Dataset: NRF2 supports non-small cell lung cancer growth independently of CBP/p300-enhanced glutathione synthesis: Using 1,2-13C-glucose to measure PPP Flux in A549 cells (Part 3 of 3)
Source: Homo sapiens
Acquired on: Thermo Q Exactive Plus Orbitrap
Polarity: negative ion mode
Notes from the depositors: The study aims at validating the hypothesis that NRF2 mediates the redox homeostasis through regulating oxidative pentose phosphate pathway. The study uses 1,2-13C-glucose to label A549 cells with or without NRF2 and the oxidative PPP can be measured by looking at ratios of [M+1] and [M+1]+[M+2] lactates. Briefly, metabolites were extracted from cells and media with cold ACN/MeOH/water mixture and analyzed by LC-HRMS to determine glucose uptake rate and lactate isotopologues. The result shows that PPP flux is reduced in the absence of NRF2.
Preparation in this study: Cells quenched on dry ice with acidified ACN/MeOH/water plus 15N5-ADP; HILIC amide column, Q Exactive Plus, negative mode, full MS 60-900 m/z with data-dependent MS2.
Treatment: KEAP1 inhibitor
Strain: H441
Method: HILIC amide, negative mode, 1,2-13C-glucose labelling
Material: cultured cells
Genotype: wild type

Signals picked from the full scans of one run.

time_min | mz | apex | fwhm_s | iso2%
4.57 | 328.059 | 2.1e8 | 2 | 7
4.57 | 410.062 | 1.6e8 | 2 | 7
4.57 | 350.040 | 9.4e7 | 2 | 7
4.57 | 432.043 | 6.9e7 | 2 | 7
4.57 | 396.046 | 2.0e7 | 2 | 7
4.57 | 418.028 | 9.2e6 | 2 | 9
4.57 | 679.107 | 6.2e6 | 2 | 21
4.57 | 519.076 | 6.3e6 | 2 | 19
4.58 | 146.045 | 8.0e7 | 2 | 10
4.58 | 250.031 | 2.7e7 | 2 | 10
4.58 | 128.034 | 6.0e6 | 2 | -
4.58 | 168.027 | 2.3e7 | 2 | 10
4.58 | 332.034 | 1.6e7 | 2 | 10
4.58 | 228.049 | 1.1e7 | 2 | 12
4.59 | 414.037 | 1.2e7 | 2 | 13
4.59 | 496.040 | 7.3e6 | 2 | 13
4.59 | 578.043 | 5.5e6 | 2 | 18
4.61 | 470.033 | 1.3e7 | 5 | -
4.61 | 140.961 | 6.1e6 | 7 | -
4.61 | 179.055 | 2.8e8 | 3 | 1
4.61 | 239.077 | 2.0e8 | 3 | 2
4.61 | 225.061 | 2.0e7 | 2 | 2
4.61 | 161.045 | 1.0e7 | 2 | -
4.62 | 60.016 | 9.2e6 | 1 | -
4.62 | 141.010 | 5.5e6 | 6 | -
4.62 | 455.014 | 1.6e7 | 4 | 4
4.62 | 715.039 | 1.2e7 | 3 | 7
4.62 | 619.020 | 5.6e6 | 4 | -
4.63 | 469.029 | 9.6e7 | 4 | -
4.63 | 551.032 | 5.5e7 | 4 | 4
4.63 | 633.036 | 2.8e7 | 4 | 5
4.63 | 537.017 | 1.1e7 | 4 | 4
4.63 | 141.011 | 5.8e6 | 4 | -
4.65 | 125.042 | 6.4e6 | 2 | -
4.65 | 282.958 | 2.9e7 | 1 | -
4.65 | 364.961 | 1.7e7 | 1 | -
4.65 | 60.016 | 1.4e7 | 3 | -
4.65 | 446.964 | 9.3e6 | 1 | -
4.66 | 178.972 | 6.8e7 | 1 | 1
4.66 | 132.029 | 4.6e7 | 1 | -
